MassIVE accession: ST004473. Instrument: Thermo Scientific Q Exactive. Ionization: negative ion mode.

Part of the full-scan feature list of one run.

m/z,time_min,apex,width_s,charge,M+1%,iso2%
581.515,2.35,5.0e5,2,-,-,-
279.080,2.35,5.0e5,1,-,-,-
397.151,2.35,4.4e5,11,-,-,-
497.313,2.35,3.5e5,2,-,-,-
453.395,2.36,7.7e5,5,-,-,-
259.155,2.36,5.7e5,7,-,-,-
243.051,2.36,4.7e5,5,-,-,-
112.986,2.36,4.0e5,7,-,-,-
215.129,2.36,3.2e5,3,-,-,-
369.265,2.37,1.4e6,14,-,-,-
425.291,2.37,1.3e6,12,-,-,-
439.307,2.37,9.8e5,18,-,-,-
395.281,2.37,7.5e5,6,-,-,-
423.276,2.37,6.8e5,8,-,-,-
483.369,2.37,6.6e5,10,-,-,-
398.300,2.37,4.8e5,5,-,-,-
384.248,2.37,3.0e5,3,-,-,-
211.061,2.37,1.5e6,6,-,-,-
381.265,2.37,1.2e6,7,-,-,-
245.139,2.37,7.8e5,6,-,-,-
273.207,2.37,5.7e5,6,-,-,-
287.222,2.37,5.6e5,7,-,-,-
307.119,2.37,4.4e5,7,-,-,-
331.104,2.37,3.3e5,3,-,-,-
341.672,2.37,3.0e5,3,-,-,-
313.275,2.38,9.8e5,6,-,-,-
253.123,2.38,5.6e5,5,-,-,-
365.234,2.38,4.4e5,7,-,-,-
157.087,2.38,4.3e5,6,-,-,-
300.117,2.38,3.5e5,6,-,-,-
417.213,2.38,3.4e5,3,-,-,-
214.189,2.38,6.2e5,5,-,-,-
295.228,2.39,1.5e6,9,-,-,-
255.360,2.39,1.4e6,2,-,-,-
283.412,2.39,1.3e6,2,-,-,-
368.253,2.39,5.5e5,7,-,-,-
511.328,2.39,3.9e5,4,-,-,-
303.145,2.39,3.3e5,5,-,-,-
240.059,2.39,1.4e6,16,-,-,-
244.138,2.39,7.0e5,5,-,-,-
155.035,2.39,3.9e5,6,-,-,-
372.284,2.39,3.8e5,3,-,-,-
223.098,2.39,3.1e5,6,-,-,-
221.082,2.40,1.4e6,5,-,-,-
319.228,2.40,7.3e5,9,-,-,-
425.364,2.40,6.1e5,5,-,-,-
521.385,2.40,5.4e5,6,-,-,-
317.212,2.40,4.2e5,6,-,-,-
224.028,2.40,3.9e5,5,-,-,-
116.072,2.40,2.9e5,5,-,-,-
328.222,2.40,4.6e5,6,-,-,-
293.213,2.40,4.4e5,3,-,-,-
335.152,2.40,4.1e5,4,-,-,-
255.161,2.40,3.6e5,4,-,-,-
461.364,2.41,3.9e5,7,-,-,-
225.062,2.42,7.6e5,9,-,-,-
411.348,2.42,1.4e6,6,1,28,-
267.197,2.42,5.8e5,6,-,-,-
258.143,2.42,5.8e5,6,-,-,-
309.207,2.42,5.1e5,6,-,-,-
279.124,2.42,4.0e5,6,-,-,-
197.155,2.42,3.6e5,5,-,-,-
346.160,2.42,3.3e5,2,-,-,-
121.031,2.42,2.7e5,2,-,-,-
230.148,2.43,1.4e6,5,-,-,-
295.192,2.43,1.2e6,7,-,-,-
233.155,2.43,9.9e5,8,-,-,-
343.249,2.43,8.9e5,6,-,-,-
179.012,2.43,5.9e5,7,-,-,-
300.153,2.43,3.7e5,3,-,-,-
149.010,2.43,1.0e6,7,-,-,-
352.125,2.44,5.0e5,3,-,-,-
317.197,2.44,4.0e5,3,-,-,-
511.401,2.44,3.9e5,4,-,-,-
924.509,2.44,3.3e5,3,-,-,-
539.431,2.44,2.9e5,4,-,-,-
356.253,2.44,5.5e5,9,-,-,-
139.076,2.44,3.4e5,2,-,-,-
127.077,2.44,3.2e5,3,-,-,-
453.359,2.44,3.1e5,4,-,-,-
337.202,2.44,2.8e5,2,-,-,-
399.311,2.45,1.2e6,9,-,-,-
166.040,2.45,9.8e5,7,-,-,-
330.237,2.45,5.1e5,5,-,-,-
497.385,2.45,8.0e5,8,-,-,-
923.506,2.45,7.3e5,7,-,-,-
285.244,2.45,7.1e5,5,-,-,-
411.203,2.45,5.6e5,8,-,-,-
91.022,2.46,1.0e6,5,-,-,-
373.046,2.46,4.4e5,5,-,-,-
183.139,2.46,3.8e5,3,-,-,-
303.182,2.46,3.6e5,5,-,-,-
315.076,2.46,1.5e6,5,-,-,-
241.057,2.46,1.0e6,17,-,-,-
353.233,2.46,9.5e5,13,-,-,-
396.348,2.46,8.4e5,3,-,-,-
323.187,2.46,7.4e5,7,-,-,-
221.155,2.46,6.9e5,3,-,-,-
242.176,2.46,5.7e5,4,-,-,-
336.130,2.46,4.1e5,2,-,-,-
339.218,2.47,1.5e6,9,-,-,-
253.181,2.47,1.5e6,5,-,-,-
613.506,2.47,1.3e6,3,1,52,-
231.124,2.47,1.3e6,4,-,-,-
441.323,2.47,9.7e5,16,-,-,-
194.906,2.47,8.4e5,2,-,-,-
297.047,2.47,7.9e5,7,-,-,-
217.108,2.47,6.7e5,5,-,-,-
267.124,2.47,5.3e5,11,-,-,-
265.181,2.47,5.0e5,4,-,-,-
395.172,2.47,4.4e5,2,-,-,-
330.164,2.47,3.6e5,4,-,-,-
479.374,2.47,9.9e5,6,-,-,-
201.113,2.47,6.2e5,10,-,-,-
513.343,2.48,7.5e5,9,-,-,-
529.446,2.48,6.0e5,2,-,-,-
225.077,2.48,5.1e5,8,-,-,-
481.317,2.48,4.8e5,12,-,-,-
555.354,2.48,3.9e5,3,-,-,-
411.275,2.48,8.9e5,17,-,-,-
217.072,2.48,8.1e5,8,-,-,-
467.301,2.48,5.4e5,13,-,-,-
447.064,2.48,4.3e5,2,-,-,-
209.155,2.49,1.3e6,5,-,-,-
469.317,2.49,1.1e6,10,-,-,-
457.227,2.49,1.0e6,5,-,-,-
254.148,2.49,9.4e5,4,-,-,-
272.231,2.49,7.4e5,5,-,-,-
260.122,2.49,7.0e5,5,-,-,-
511.364,2.49,5.5e5,8,-,-,-
511.328,2.49,5.4e5,3,-,-,-
585.474,2.49,8.5e5,5,-,-,-
249.027,2.49,8.0e5,7,-,-,-
370.305,2.49,7.1e5,3,-,-,-
199.134,2.49,6.4e5,2,-,-,-
213.113,2.49,4.5e5,6,-,-,-
525.343,2.50,6.8e5,5,-,-,-
515.432,2.50,6.5e5,3,-,-,-
446.356,2.50,1.5e6,7,-,-,-
483.334,2.50,9.8e5,6,-,-,-
457.317,2.50,8.7e5,7,-,-,-
439.270,2.50,8.4e5,10,-,-,-
541.337,2.50,6.1e5,5,-,-,-
381.156,2.50,6.1e5,13,-,-,-
427.233,2.51,1.5e6,12,-,-,-
441.287,2.51,1.5e6,9,-,-,-
499.327,2.51,1.1e6,4,-,-,-
471.297,2.51,1.1e6,13,-,-,-
425.254,2.51,8.8e5,9,-,-,-
485.312,2.51,8.3e5,9,-,-,-
453.286,2.51,8.0e5,13,-,-,-
501.417,2.51,7.7e5,4,-,-,-
541.374,2.51,7.1e5,5,-,-,-
213.041,2.51,6.0e5,7,-,-,-
315.218,2.51,5.8e5,5,-,-,-
527.323,2.51,5.7e5,4,-,-,-
335.223,2.51,5.6e5,6,-,-,-
301.093,2.51,1.4e6,13,-,-,-
427.307,2.51,1.2e6,15,-,-,-
411.240,2.51,1.1e6,12,-,-,-
367.212,2.51,1.0e6,11,-,-,-
115.921,2.51,9.8e5,7,-,-,-
510.290,2.51,9.0e5,2,-,-,-
243.051,2.51,7.6e5,4,-,-,-
453.249,2.51,7.3e5,7,-,-,-
471.333,2.51,7.0e5,6,-,-,-
171.030,2.51,6.1e5,3,-,-,-
467.229,2.51,6.0e5,5,-,-,-
355.104,2.51,5.6e5,2,-,-,-
723.597,2.52,1.3e6,4,-,-,-
117.019,2.52,1.2e6,6,-,-,-
461.204,2.52,1.2e6,12,-,-,-
585.510,2.52,1.1e6,10,-,-,-
469.245,2.52,1.1e6,11,-,-,-
443.301,2.52,1.1e6,10,-,-,-
339.200,2.52,1.1e6,7,-,-,-
381.229,2.52,1.0e6,14,-,-,-
455.302,2.52,9.8e5,12,-,-,-
353.198,2.52,9.5e5,16,-,-,-
300.117,2.52,9.4e5,8,-,-,-
501.235,2.52,9.3e5,12,-,-,-
323.114,2.52,9.0e5,5,-,-,-
511.255,2.52,8.8e5,6,-,-,-
483.297,2.52,8.5e5,5,-,-,-
203.056,2.52,7.8e5,3,-,-,-
267.160,2.52,6.5e5,8,-,-,-
431.339,2.52,6.2e5,5,-,-,-
473.203,2.52,6.1e5,5,-,-,-
397.260,2.52,1.4e6,15,-,-,-
189.004,2.52,1.4e6,6,-,-,-
202.091,2.52,1.3e6,5,-,-,-
369.120,2.52,8.5e5,8,-,-,-
513.307,2.52,7.7e5,11,-,-,-
331.104,2.52,7.7e5,6,-,-,-
253.072,2.52,6.9e5,3,-,-,-
427.271,2.53,1.5e6,9,-,-,-
385.260,2.53,1.5e6,12,-,-,-
487.401,2.53,8.6e5,4,-,-,-
159.103,2.53,7.8e5,4,-,-,-
527.251,2.53,6.5e5,3,-,-,-
